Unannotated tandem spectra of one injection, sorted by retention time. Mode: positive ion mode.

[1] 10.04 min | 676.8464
mz,intensity
158.966,46
200.953,13
201.959,12
226.953,59
242.924,36
253.145,13
263.135,13
265.962,29
270.972,15
271.086,13
306.902,16
315.228,14
336.929,100
337.933,14
362.920,36
362.933,29
362.989,17
363.941,18
378.923,13
393.302,14
401.936,16
404.918,88
405.909,14
430.918,13
442.263,16
447.903,13
470.924,13
472.910,40
515.888,13
540.884,17
540.915,22
579.910,17
608.871,15
644.596,14
658.143,14
664.884,13

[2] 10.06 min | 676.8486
mz,intensity
134.997,16
200.953,28
201.957,16
226.951,66
239.961,20
265.961,25
270.968,20
276.844,19
336.929,100
337.940,18
338.178,16
362.929,27
363.937,15
378.279,20
393.301,17
400.908,19
401.951,14
404.913,47
405.143,14
406.962,14
407.831,15
430.921,16
437.191,16
472.900,35
473.109,16
498.884,14
498.914,16
511.921,20
539.087,14
540.890,39
541.907,17
543.296,16
582.907,16
583.878,18
655.896,16
669.870,15

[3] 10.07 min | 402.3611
mz,intensity
105.071,36
108.100,13
109.102,11
117.071,17
129.993,30
130.985,18
132.078,15
135.082,10
136.116,22
150.093,100
151.098,16
197.972,28
198.996,13
226.959,18
263.191,6
264.006,20
264.986,12
269.136,12
283.262,28
284.164,16
284.259,22
289.174,13
347.263,17
400.262,10
400.294,11

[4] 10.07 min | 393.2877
mz,intensity
120.005,65
182.991,54
259.056,100
288.248,84
321.213,38
335.173,65
391.334,65

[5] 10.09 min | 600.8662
mz,intensity
134.999,14
158.967,14
175.038,12
179.007,12
190.929,14
200.956,16
207.138,15
226.952,100
227.952,14
243.010,12
245.072,17
253.027,11
263.123,12
325.058,18
326.887,12
329.187,10
331.147,10
332.921,12
347.215,13
362.939,16
368.893,12
375.231,13
378.910,12
388.253,12
412.227,11
413.238,11
430.931,11
437.886,13
450.879,13
451.877,12
463.282,18
498.856,12
532.325,12
542.854,10
598.404,16
598.901,18

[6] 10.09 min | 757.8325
mz,intensity
158.963,27
159.966,16
226.953,100
227.959,14
242.927,13
272.973,12
294.936,20
321.031,18
325.791,18
336.922,21
352.890,23
362.925,37
385.230,16
393.281,18
420.898,16
421.230,15
430.911,26
487.937,14
488.856,26
488.896,15
492.944,14
523.230,15
537.918,15
549.865,13
556.858,12
557.846,23
566.908,17
624.853,13
634.869,13
640.845,14
673.895,15
676.863,26
683.110,13
744.853,16
751.128,14
755.510,13

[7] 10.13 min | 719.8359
mz,intensity
158.966,36
200.947,15
221.120,13
226.953,100
239.963,11
242.929,13
243.941,18
265.963,13
291.231,17
308.894,14
310.937,12
311.936,12
313.014,14
336.923,15
352.900,17
362.927,11
366.129,12
366.906,11
378.918,11
379.292,17
379.924,11
380.957,15
386.982,11
393.287,11
404.922,12
430.921,12
437.868,14
446.257,11
472.894,14
526.278,11
530.859,14
531.423,12
566.906,12
603.344,12
651.279,14
717.406,11

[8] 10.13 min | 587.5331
mz,intensity
129.989,54
158.963,59
200.959,54
223.125,48
226.947,58
249.150,54
265.951,90
293.143,45
299.215,63
320.869,42
328.984,35
336.929,43
362.924,100
381.132,43
387.221,62
393.299,33
400.902,37
401.942,33
421.229,62
425.143,50
430.912,77
435.165,48
452.247,61
454.862,52
472.895,38
486.911,51
540.870,53
555.280,64
564.373,33
566.891,50
570.508,39
585.320,37
585.450,37
585.484,48
585.619,45

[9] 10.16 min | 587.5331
mz,intensity
109.972,26
129.990,23
158.963,99
200.954,40
215.071,24
226.952,100
243.947,27
244.977,24
264.940,23
267.961,18
279.275,31
283.267,19
294.935,24
298.909,27
301.174,26
311.263,31
315.095,20
317.165,35
333.959,20
336.938,38
338.854,26
354.914,29
362.926,40
369.190,27
385.242,24
404.348,18
404.921,18
427.852,20
469.361,22
469.944,40
520.260,18
545.034,32
556.360,29
558.794,20
584.445,22
585.345,23

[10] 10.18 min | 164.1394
mz,intensity
77.937,5
119.073,5
120.081,31
121.092,12
122.098,10
123.105,8
132.082,10
133.074,9
133.091,6
134.095,67
135.103,100
135.844,6
136.015,8
136.113,10
148.109,37
149.119,8

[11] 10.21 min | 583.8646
mz,intensity
90.975,17
106.948,8
129.986,15
142.940,15
158.966,10
159.970,13
172.119,8
195.974,24
200.960,12
226.952,100
227.964,12
242.930,16
243.942,15
245.948,15
249.106,10
259.907,11
265.958,12
311.288,9
326.275,10
351.134,12
355.173,15
355.856,6
357.235,8
366.895,9
379.909,9
381.194,11
404.901,9
433.199,15
449.248,12
453.391,5
456.758,6
467.492,6
468.133,8
498.917,7
513.338,8
581.350,9

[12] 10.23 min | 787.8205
mz,intensity
157.089,12
158.963,28
175.953,12
197.978,12
200.960,14
226.953,100
227.953,13
232.097,14
243.940,23
250.164,16
294.938,25
311.046,12
315.046,12
331.256,13
362.927,57
367.270,13
377.180,12
378.918,34
379.921,14
404.181,12
405.912,13
430.876,13
443.262,13
446.919,25
447.910,26
448.895,12
469.922,15
511.159,13
514.890,20
515.893,16
566.908,13
573.957,14
634.883,11
669.302,12
718.603,12
747.494,13

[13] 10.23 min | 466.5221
mz,intensity
128.956,29
129.988,66
158.965,100
175.958,16
193.080,35
196.988,43
197.969,35
200.980,39
221.117,34
226.953,37
227.962,27
237.114,32
242.288,23
243.289,38
253.188,11
261.074,42
271.318,37
276.056,20
284.291,12
301.210,41
329.194,30
329.234,27
351.172,41
397.213,18
442.039,44
464.276,25
464.456,20

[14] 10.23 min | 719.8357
mz,intensity
226.951,100
227.956,13
242.930,24
243.941,9
244.959,10
268.969,12
276.930,9
277.128,9
294.947,19
310.931,22
311.932,19
323.206,15
330.239,11
336.929,14
338.928,9
362.927,18
375.943,12
379.920,23
402.938,10
404.926,9
415.158,11
430.917,11
430.954,9
431.252,11
460.890,9
463.898,10
472.902,21
498.909,9
541.899,12
555.334,10
556.836,10
558.871,9
582.912,10
608.866,15
634.868,13
669.395,9

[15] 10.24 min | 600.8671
mz,intensity
158.968,37
200.950,14
207.086,11
226.952,100
227.956,14
228.948,13
243.945,21
294.934,15
301.220,11
311.949,12
322.180,19
326.891,29
327.917,12
333.015,14
336.131,14
336.940,15
362.927,43
388.198,16
388.845,21
394.900,14
396.912,19
404.904,15
430.922,26
431.928,17
467.162,12
467.213,16
472.887,11
489.380,14
498.905,11
512.460,11
515.890,12
527.930,16
542.423,11
556.826,15
571.903,13
599.130,12

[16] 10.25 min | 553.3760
mz,intensity
129.987,5
144.992,6
158.968,6
162.940,6
179.101,6
197.976,5
200.956,11
216.178,6
216.919,5
226.950,13
263.200,6
264.198,5
265.967,6
281.942,6
294.947,5
295.939,5
311.301,8
313.184,100
313.887,5
314.187,12
315.180,11
316.180,5
334.125,7
336.931,6
337.850,5
353.090,5
362.929,7
401.958,7
422.451,5
510.541,5
522.309,6
550.619,8
550.650,7
551.365,5
551.465,5
551.632,5

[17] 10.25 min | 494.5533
mz,intensity
123.946,37
135.002,38
158.968,41
163.057,27
218.917,38
223.993,26
226.947,36
233.115,18
234.116,18
237.150,32
242.292,37
251.101,24
263.315,22
270.282,41
270.324,30
276.163,34
280.863,43
291.067,34
291.138,18
337.166,18
342.217,34
353.067,22
357.160,26
365.204,28
372.869,27
381.302,28
407.230,32
461.281,35
470.267,39
473.284,31
477.250,28
492.266,32
492.341,34
492.556,100

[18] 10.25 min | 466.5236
mz,intensity
90.974,79
129.988,45
138.018,80
158.964,100
193.050,39
217.124,20
221.972,76
223.094,67
226.954,50
227.963,40
233.918,51
237.146,55
270.318,51
279.122,71
319.103,55
329.171,60
347.231,55
368.899,41
385.159,26
393.220,62
424.240,59
431.370,65
463.305,60
464.356,54

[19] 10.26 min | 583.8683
mz,intensity
158.961,28
174.939,19
226.954,100
242.922,24
243.942,51
244.245,19
247.055,29
265.960,23
294.947,20
310.918,28
311.010,15
311.928,28
324.992,25
351.860,15
352.899,17
362.929,22
377.368,21
378.827,22
378.900,19
379.912,25
380.914,16
420.886,16
430.911,39
447.898,19
514.154,17
515.749,15
518.156,18
519.403,18
530.877,15
540.877,25
580.333,27
580.631,19
581.293,16
581.365,18
581.494,17
582.354,21

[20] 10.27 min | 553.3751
mz,intensity
129.991,9
147.962,11
158.967,20
197.970,13
200.954,21
216.932,17
226.954,42
227.957,8
228.230,7
255.135,9
263.200,18
264.214,6
273.188,9
278.184,8
312.172,7
313.180,100
313.291,7
314.187,25
314.318,8
315.175,10
315.232,14
336.929,9
345.187,11
347.202,8
369.181,5
393.290,9
397.116,5
408.890,7
417.316,10
441.309,7
517.707,12
534.869,7
550.636,7
551.321,12
551.367,9
551.629,10

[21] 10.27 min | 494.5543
mz,intensity
120.003,71
123.084,83
135.002,65
158.968,64
163.037,77
187.039,83
200.952,57
216.927,61
224.947,51
226.085,68
226.954,52
242.292,35
245.098,29
262.802,55
270.313,100
289.149,93
304.172,58
310.939,68
355.112,64
357.147,45
358.160,59
364.398,64
423.351,74
438.246,41
439.205,48
449.352,51
463.288,49
477.332,41
490.457,48
492.304,61
492.556,54

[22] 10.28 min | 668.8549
mz,intensity
158.964,10
200.203,14
226.953,100
259.903,13
294.937,13
309.120,11
311.150,10
328.932,13
336.933,10
341.132,9
352.891,9
362.929,25
363.924,8
365.219,10
378.915,11
394.879,10
394.910,9
395.979,8
397.890,8
421.911,8
430.925,26
447.906,9
463.883,9
465.218,9
469.921,8
472.907,12
498.909,16
499.921,9
510.307,10
566.889,16
567.899,9
568.916,9
609.908,9
634.888,14
638.874,10
660.796,10

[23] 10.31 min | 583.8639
mz,intensity
107.967,20
150.130,17
158.964,17
169.048,23
174.931,17
174.950,16
175.957,15
189.087,16
200.955,22
212.060,14
226.950,100
242.921,27
243.015,17
243.941,43
243.977,21
249.170,20
254.277,15
265.960,13
294.940,13
330.236,14
333.761,15
336.946,14
347.179,15
362.927,17
368.886,14
379.915,17
380.951,15
408.962,13
420.884,13
430.906,13
449.360,16
472.305,15
486.919,14
581.367,21
581.448,12
582.327,17

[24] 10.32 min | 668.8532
mz,intensity
158.963,29
200.943,12
216.920,13
226.949,100
227.949,12
240.958,11
249.073,13
265.959,10
275.022,9
279.150,9
294.934,10
306.942,9
327.034,13
359.020,8
362.926,43
363.287,13
363.905,9
363.937,9
395.893,9
401.253,10
430.910,15
431.905,10
440.942,10
446.905,8
461.021,11
498.889,21
530.872,9
566.882,15
598.859,9
603.246,9
603.495,8
632.571,9
634.804,13
634.845,10
634.880,11
641.845,10

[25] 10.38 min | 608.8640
mz,intensity
135.002,7
153.033,6
158.964,18
200.950,100
201.017,10
201.955,6
202.991,7
226.950,41
227.968,6
242.920,7
243.934,10
250.973,6
265.961,10
266.963,6
269.995,6
281.102,6
283.261,6
294.942,9
307.951,6
317.183,7
330.249,7
336.930,16
337.921,9
342.123,7
378.901,9
379.903,6
385.172,5
404.901,8
446.888,15
478.220,6
496.559,9
503.309,6
521.295,5
522.164,6
524.923,6
606.403,5

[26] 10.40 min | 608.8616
mz,intensity
108.084,23
134.997,16
158.963,53
200.949,67
202.963,15
226.946,50
265.960,42
269.963,15
269.986,15
270.981,20
279.080,14
290.964,15
294.937,27
336.925,100
337.931,21
351.966,14
362.931,27
378.909,15
378.998,16
379.908,24
404.912,29
430.906,18
444.934,16
446.893,17
446.922,14
456.822,19
472.908,23
495.559,15
498.370,16
509.166,24
540.893,17
556.871,18
565.437,20
590.396,17
606.425,15
606.653,14

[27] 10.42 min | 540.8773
mz,intensity
107.972,12
132.963,12
132.984,9
135.004,21
136.975,4
142.962,12
158.960,32
197.964,9
200.951,100
201.243,5
201.958,9
202.977,13
208.090,4
220.098,9
221.968,8
226.951,36
242.939,10
265.963,10
266.970,7
268.963,9
281.139,10
282.311,14
284.274,12
323.142,7
339.896,7
367.129,7
371.163,7
385.153,7
406.192,15
407.107,6
413.197,12
423.172,7
497.411,8
500.029,4
507.211,9
509.791,4

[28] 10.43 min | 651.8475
mz,intensity
158.961,12
221.115,12
226.950,100
242.920,17
252.091,18
263.156,20
285.100,12
294.935,14
336.932,41
351.190,12
362.922,45
375.963,21
378.898,26
379.908,14
393.790,14
417.224,18
420.887,14
430.919,43
431.896,15
433.921,17
445.367,13
446.907,16
447.900,17
469.923,12
488.864,12
494.579,12
496.568,13
498.868,12
512.352,13
516.826,14
537.916,12
601.172,13
609.334,12
609.889,19
613.305,14
626.829,17

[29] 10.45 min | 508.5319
mz,intensity
123.038,57
158.969,55
174.955,35
197.971,45
200.953,50
218.122,48
218.917,42
226.250,46
226.955,100
229.751,31
234.162,51
242.280,49
243.949,37
255.065,52
256.262,49
259.050,41
259.290,45
303.152,43
310.164,36
315.907,25
343.248,51
345.164,40
371.173,43
371.789,40
391.197,39
395.269,28
438.235,53
441.919,47
447.269,52
447.307,37
470.818,53
489.315,28
506.326,36
506.455,37
506.554,94
506.602,50

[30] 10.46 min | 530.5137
mz,intensity
129.984,14
158.965,82
190.920,16
193.080,25
200.956,33
217.942,16
226.952,100
242.964,24
260.126,25
261.129,14
263.126,37
268.960,28
294.939,26
300.240,18
319.026,23
325.209,16
328.898,14
333.949,14
336.927,15
339.086,26
362.810,20
362.926,40
363.932,18
391.896,20
395.130,17
395.272,19
402.407,16
422.878,18
430.919,24
452.376,23
469.820,19
498.336,24
498.898,22

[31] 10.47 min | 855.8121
mz,intensity
226.954,100
242.923,32
243.942,17
294.946,18
316.904,15
362.931,34
379.898,17
379.991,15
404.926,17
430.914,18
446.894,15
447.897,38
448.941,21
488.095,15
494.563,24
495.572,15
498.882,18
498.917,26
511.893,18
513.974,14
515.908,16
540.894,15
566.886,18
582.873,21
583.898,29
584.898,21
599.378,14
605.906,14
610.933,16
634.878,16
651.901,17
666.843,17
667.887,15
719.853,20
784.836,15
786.716,15

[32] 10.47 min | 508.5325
mz,intensity
132.990,26
135.001,27
143.946,13
151.960,27
154.130,25
158.970,33
200.949,28
222.051,15
225.140,35
226.947,43
227.895,24
241.121,25
242.279,28
243.941,25
263.130,31
264.941,42
270.994,24
280.122,23
287.315,23
306.925,22
371.169,24
404.946,21
406.782,18
470.346,14
471.262,26
484.711,14
506.051,14
506.562,100

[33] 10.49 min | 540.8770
mz,intensity
129.988,13
132.127,4
135.007,10
150.129,10
158.965,10
160.965,10
197.980,18
200.954,100
201.952,9
226.954,54
242.943,8
265.966,7
268.944,8
281.173,12
310.027,9
315.193,8
344.071,9
362.940,12
369.181,9
375.954,9
391.934,10
423.265,8
438.063,9
496.315,7
502.501,8
524.349,9
538.373,10
538.595,9
539.352,5

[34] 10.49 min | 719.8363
mz,intensity
158.967,22
174.939,10
226.954,100
229.010,10
242.938,18
243.946,14
244.933,10
265.966,11
292.958,11
294.942,16
310.932,19
311.939,14
312.992,10
336.914,9
352.895,10
362.930,18
363.931,9
364.941,9
378.920,10
378.979,9
379.926,19
381.298,10
404.919,9
419.278,12
430.916,13
446.882,11
447.916,11
472.892,13
494.565,14
495.575,10
498.909,12
508.856,10
526.867,12
560.852,10
605.904,10
649.482,10

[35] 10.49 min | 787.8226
mz,intensity
158.963,32
200.958,13
226.951,100
239.959,22
242.928,19
243.943,23
255.987,14
277.173,14
294.952,17
311.940,14
350.108,18
351.162,12
362.926,30
363.931,14
378.890,15
379.922,16
394.294,13
401.950,12
404.911,12
430.918,15
431.386,17
431.920,12
448.947,12
463.391,17
484.981,20
494.572,16
514.903,35
515.902,13
556.876,13
558.879,13
567.878,14
613.551,15
645.911,13
676.891,13
734.847,17
737.168,18

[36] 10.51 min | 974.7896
mz,intensity
158.965,18
226.951,54
227.956,13
270.978,16
294.936,31
362.927,62
364.934,12
366.299,15
379.224,13
430.843,14
430.920,100
431.003,18
432.927,36
437.936,16
465.237,13
466.534,15
469.933,15
494.594,25
494.944,18
498.900,79
566.897,62
567.911,15
568.910,19
583.456,12
634.879,51
635.866,20
636.887,14
638.354,13
676.945,13
702.868,20
703.866,21
770.860,18
771.859,14
776.252,19
898.811,15
933.818,13

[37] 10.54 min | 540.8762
mz,intensity
107.964,13
129.985,23
132.991,16
158.967,10
175.068,16
200.950,100
201.023,11
201.953,11
202.981,13
226.947,33
257.081,10
267.081,12
268.847,11
271.894,14
271.969,12
312.921,12
336.921,14
360.192,12
362.925,9
375.251,14
416.060,18
417.222,11
446.226,7
481.226,11
513.313,13
515.358,8
537.605,9
538.602,8
539.337,6

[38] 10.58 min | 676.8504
mz,intensity
107.964,10
151.135,13
158.956,18
200.954,10
226.952,100
242.929,17
243.935,12
265.956,22
294.938,20
336.926,65
337.925,16
362.928,18
363.920,12
368.074,10
379.912,10
380.953,13
401.941,13
402.948,11
403.952,11
404.911,60
405.077,12
406.893,12
418.936,13
430.920,18
447.889,20
452.835,11
472.899,27
473.913,10
475.950,12
498.933,11
515.011,11
515.255,11
541.896,10
555.514,10
600.375,10
674.410,11

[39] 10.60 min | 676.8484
mz,intensity
129.991,11
158.965,27
198.953,15
200.950,59
226.951,52
230.936,13
242.922,13
265.960,38
268.936,19
270.971,14
333.947,12
334.961,12
336.928,100
337.931,22
362.925,19
379.923,13
401.937,27
404.917,44
406.955,13
430.914,20
446.875,14
465.226,16
466.524,15
469.339,18
469.934,15
472.897,54
473.924,11
498.916,17
498.969,12
502.885,11
540.890,26
542.885,14
547.462,13
583.890,12
634.876,15
650.859,14

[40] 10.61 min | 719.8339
mz,intensity
129.987,14
133.058,10
158.964,31
200.948,14
219.056,11
226.952,100
227.964,10
242.926,13
243.946,29
244.981,12
268.946,15
270.973,16
275.120,11
294.942,11
310.931,12
311.935,12
336.935,10
362.928,12
378.911,16
379.931,10
381.162,9
381.295,11
394.832,13
400.965,9
404.908,15
430.919,9
447.888,12
472.899,10
488.863,14
494.566,14
495.577,10
498.897,13
519.447,11
549.359,10
560.847,10
663.832,11

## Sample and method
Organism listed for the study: Scleractinia
Acquired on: maXis
Preparation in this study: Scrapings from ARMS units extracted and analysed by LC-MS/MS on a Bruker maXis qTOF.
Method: maXis qTOF LC-MS
Material: ARMS unit scrapings
Setting: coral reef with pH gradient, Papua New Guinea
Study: Papua New Guinea pH gradient ARMS
